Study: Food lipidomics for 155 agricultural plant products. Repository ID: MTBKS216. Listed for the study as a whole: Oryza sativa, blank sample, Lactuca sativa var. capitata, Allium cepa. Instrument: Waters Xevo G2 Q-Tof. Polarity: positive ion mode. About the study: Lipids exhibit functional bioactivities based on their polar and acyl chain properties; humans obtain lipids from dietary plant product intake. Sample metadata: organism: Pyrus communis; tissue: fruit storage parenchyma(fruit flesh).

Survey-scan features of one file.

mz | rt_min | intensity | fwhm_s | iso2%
125.110 | 12.94 | 2.7e2 | 1 | -
710.474 | 12.96 | 2.6e2 | 2 | -
200.060 | 12.96 | 2.5e2 | 4 | -
170.133 | 12.97 | 5.7e2 | 3 | -
129.103 | 12.97 | 4.2e2 | 1 | -
169.131 | 12.97 | 3.4e2 | 3 | -
391.287 | 12.97 | 2.7e2 | 4 | -
156.141 | 12.97 | 2.4e2 | 2 | -
688.484 | 12.97 | 6.2e2 | 1 | -
128.109 | 12.98 | 5.9e2 | 3 | -
217.112 | 12.99 | 2.9e2 | 2 | -
171.145 | 13.00 | 3.6e2 | 2 | -
170.130 | 13.01 | 5.0e2 | 2 | -
149.929 | 13.03 | 6.8e2 | 1 | -
169.141 | 13.03 | 3.7e2 | 3 | -
200.057 | 13.03 | 2.3e2 | 2 | -
129.099 | 13.03 | 8.0e2 | 2 | -
186.042 | 13.03 | 2.8e2 | 3 | -
128.109 | 13.04 | 2.8e2 | 4 | -
169.135 | 13.04 | 3.2e2 | 4 | -
188.960 | 13.05 | 7.8e2 | 5 | -
170.128 | 13.07 | 5.9e2 | 4 | -
200.064 | 13.07 | 3.7e2 | 3 | -
171.151 | 13.08 | 6.6e2 | 5 | -
688.484 | 13.09 | 4.4e2 | 1 | -
170.133 | 13.09 | 5.2e2 | 2 | -
200.060 | 13.14 | 5.3e2 | 2 | -
171.149 | 13.15 | 3.0e2 | 2 | -
170.124 | 13.16 | 4.2e2 | 3 | -
144.983 | 13.16 | 5.2e2 | 4 | -
169.133 | 13.16 | 2.6e2 | 3 | -
129.101 | 13.17 | 2.9e2 | 2 | -
196.999 | 13.19 | 3.6e2 | 2 | -
182.985 | 13.19 | 3.6e2 | 3 | -
207.152 | 13.20 | 3.7e2 | 2 | -
190.958 | 13.23 | 7.5e2 | 2 | -
155.978 | 13.28 | 3.4e2 | 3 | -
188.966 | 13.28 | 2.6e2 | 3 | -
170.131 | 13.28 | 6.3e2 | 6 | -
188.956 | 13.29 | 7.2e2 | 2 | -
197.002 | 13.29 | 5.0e2 | 4 | -
188.199 | 13.31 | 2.4e2 | 2 | -
197.005 | 13.33 | 4.0e2 | 4 | -
129.104 | 13.33 | 3.0e2 | 2 | -
196.997 | 13.34 | 3.6e2 | 2 | -
170.125 | 13.35 | 3.9e2 | 3 | -
182.985 | 13.35 | 2.3e2 | 3 | -
188.958 | 13.36 | 6.4e2 | 6 | -
169.131 | 13.36 | 3.3e2 | 3 | -
114.093 | 13.36 | 2.6e2 | 1 | -
103.957 | 13.38 | 3.9e2 | 4 | -
197.000 | 13.38 | 4.9e2 | 2 | -
122.068 | 13.38 | 4.4e2 | 1 | -
170.123 | 13.40 | 4.3e2 | 2 | -
170.135 | 13.41 | 2.7e2 | 3 | -
197.003 | 13.42 | 4.1e2 | 1 | -
171.147 | 13.42 | 7.7e2 | 2 | -
188.960 | 13.44 | 5.1e2 | 2 | -
149.020 | 13.44 | 2.8e2 | 2 | -
170.133 | 13.44 | 2.5e2 | 2 | -
188.948 | 13.45 | 3.2e2 | 3 | -
129.100 | 13.46 | 5.3e2 | 1 | -
188.963 | 13.47 | 5.0e2 | 2 | -
171.139 | 13.47 | 4.8e2 | 4 | -
197.003 | 13.47 | 4.2e2 | 2 | -
170.129 | 13.49 | 5.9e2 | 2 | -
149.929 | 13.51 | 8.0e2 | 2 | -
170.133 | 13.51 | 4.0e2 | 2 | -
129.101 | 13.52 | 2.5e2 | 2 | -
188.960 | 13.53 | 7.7e2 | 2 | -
149.921 | 13.53 | 4.7e2 | 2 | -
103.954 | 13.53 | 3.0e2 | 2 | -
128.102 | 13.54 | 3.5e2 | 2 | -
147.930 | 13.54 | 6.9e2 | 2 | -
182.985 | 13.56 | 2.6e2 | 2 | -
142.125 | 13.57 | 2.7e2 | 2 | -
188.957 | 13.58 | 8.3e2 | 1 | -
171.151 | 13.58 | 6.7e2 | 9 | -
122.073 | 13.59 | 3.1e2 | 2 | -
188.960 | 13.61 | 7.8e2 | 2 | -
197.000 | 13.61 | 4.0e2 | 6 | -
124.088 | 13.61 | 2.6e2 | 2 | -
170.129 | 13.62 | 6.0e2 | 2 | -
197.005 | 13.62 | 4.0e2 | 2 | -
128.108 | 13.62 | 2.5e2 | 2 | -
188.957 | 13.64 | 4.8e2 | 1 | -
171.152 | 13.65 | 5.1e2 | 2 | -
188.957 | 13.67 | 7.4e2 | 2 | -
182.991 | 13.67 | 3.4e2 | 2 | -
170.126 | 13.69 | 3.5e2 | 2 | -
128.111 | 13.72 | 2.4e2 | 4 | -
147.932 | 13.73 | 6.8e2 | 8 | -
149.931 | 13.74 | 8.5e2 | 5 | -
170.127 | 13.75 | 7.9e2 | 2 | -
170.130 | 13.75 | 5.3e2 | 11 | -
171.150 | 13.76 | 5.8e2 | 10 | -
197.004 | 13.76 | 3.4e2 | 4 | -
129.101 | 13.76 | 2.4e2 | 3 | -
146.982 | 13.77 | 6.4e2 | 6 | -
171.133 | 13.77 | 3.3e2 | 1 | -
103.955 | 13.78 | 3.2e2 | 4 | -
118.087 | 13.80 | 2.7e2 | 2 | -
105.954 | 13.80 | 2.3e2 | 2 | -
182.987 | 13.80 | 2.3e2 | 4 | -
188.958 | 13.81 | 6.9e2 | 8 | -
111.091 | 13.82 | 2.9e2 | 1 | -
149.071 | 13.83 | 4.8e2 | 1 | -
197.006 | 13.84 | 2.6e2 | 4 | -
118.084 | 13.85 | 3.1e2 | 2 | -
188.962 | 13.86 | 4.8e2 | 2 | -
155.976 | 13.87 | 2.9e2 | 2 | -
197.001 | 13.88 | 3.6e2 | 3 | -
171.148 | 13.88 | 6.0e2 | 6 | -
146.982 | 13.94 | 4.7e2 | 2 | -
128.109 | 13.94 | 3.2e2 | 2 | -
241.217 | 13.94 | 2.4e2 | 1 | -
170.129 | 13.95 | 4.6e2 | 3 | -
190.957 | 13.96 | 6.3e2 | 2 | -
182.985 | 13.96 | 3.0e2 | 3 | -
146.978 | 13.98 | 3.7e2 | 1 | -
171.151 | 13.99 | 6.8e2 | 3 | -
190.959 | 14.00 | 5.6e2 | 4 | -
103.958 | 14.00 | 3.3e2 | 3 | -
182.985 | 14.01 | 2.7e2 | 3 | -
128.109 | 14.01 | 2.4e2 | 2 | -
169.129 | 14.01 | 2.5e2 | 3 | -
146.982 | 14.02 | 5.1e2 | 5 | -
171.154 | 14.02 | 5.0e2 | 2 | -
197.003 | 14.02 | 4.4e2 | 3 | -
171.144 | 14.02 | 5.5e2 | 3 | -
144.984 | 14.03 | 7.7e2 | 2 | -
199.169 | 14.04 | 2.8e2 | 2 | -
146.978 | 14.04 | 4.9e2 | 4 | -
152.083 | 14.04 | 3.5e2 | 2 | -
170.129 | 14.05 | 4.4e2 | 2 | -
139.125 | 14.07 | 4.5e2 | 1 | -
171.147 | 14.08 | 5.7e2 | 4 | -
170.137 | 14.08 | 3.4e2 | 3 | -
149.932 | 14.08 | 8.5e2 | 21 | -
171.152 | 14.08 | 5.2e2 | 2 | -
155.975 | 14.08 | 2.6e2 | 4 | -
197.004 | 14.08 | 3.5e2 | 1 | -
149.023 | 14.08 | 2.3e2 | 2 | -
207.156 | 14.09 | 3.3e2 | 2 | -
103.953 | 14.09 | 2.4e2 | 2 | -
188.956 | 14.09 | 7.6e2 | 2 | -
391.279 | 14.10 | 2.8e2 | 1 | -
169.132 | 14.10 | 2.5e2 | 1 | -
170.131 | 14.11 | 6.1e2 | 5 | -
215.024 | 14.11 | 3.6e2 | 1 | -
169.127 | 14.14 | 2.4e2 | 2 | -
146.981 | 14.14 | 2.5e2 | 1 | -
149.928 | 14.14 | 7.6e2 | 2 | -
190.959 | 14.14 | 6.7e2 | 3 | -
279.096 | 14.15 | 2.5e2 | 3 | -
128.106 | 14.16 | 3.2e2 | 2 | -
170.128 | 14.16 | 5.4e2 | 4 | -
144.980 | 14.18 | 4.9e2 | 2 | -
146.984 | 14.18 | 3.8e2 | 3 | -
169.133 | 14.18 | 2.5e2 | 3 | -
188.960 | 14.19 | 3.7e2 | 2 | -
147.933 | 14.19 | 7.8e2 | 1 | -
196.999 | 14.19 | 2.9e2 | 4 | -
129.098 | 14.21 | 3.7e2 | 2 | -
190.963 | 14.22 | 6.1e2 | 2 | -
167.105 | 14.22 | 2.3e2 | 2 | -
149.932 | 14.23 | 8.0e2 | 2 | -
190.955 | 14.23 | 6.5e2 | 3 | -
144.986 | 14.24 | 5.6e2 | 2 | -
170.130 | 14.25 | 5.6e2 | 5 | -
197.002 | 14.25 | 4.7e2 | 3 | -
182.985 | 14.26 | 2.7e2 | 4 | -
169.131 | 14.28 | 4.2e2 | 1 | -
155.978 | 14.28 | 2.6e2 | 2 | -
146.982 | 14.30 | 3.8e2 | 8 | -
196.998 | 14.30 | 3.7e2 | 3 | -
149.022 | 14.30 | 3.5e2 | 2 | -
149.023 | 14.32 | 2.6e2 | 1 | -
129.099 | 14.32 | 2.3e2 | 4 | -
171.147 | 14.32 | 6.8e2 | 4 | -
144.987 | 14.32 | 6.0e2 | 2 | -
170.130 | 14.34 | 4.7e2 | 5 | -
195.136 | 14.35 | 2.3e2 | 1 | -
182.983 | 14.36 | 2.4e2 | 5 | -
188.962 | 14.37 | 5.8e2 | 3 | -
129.104 | 14.38 | 2.7e2 | 1 | -
391.274 | 14.39 | 3.0e2 | 2 | -
199.173 | 14.40 | 2.4e2 | 3 | -
149.029 | 14.41 | 3.2e2 | 2 | -
146.979 | 14.41 | 3.0e2 | 4 | -
169.135 | 14.42 | 2.6e2 | 1 | -
129.099 | 14.44 | 3.1e2 | 1 | -
301.215 | 14.44 | 2.4e2 | 2 | -
146.982 | 14.48 | 3.4e2 | 2 | -
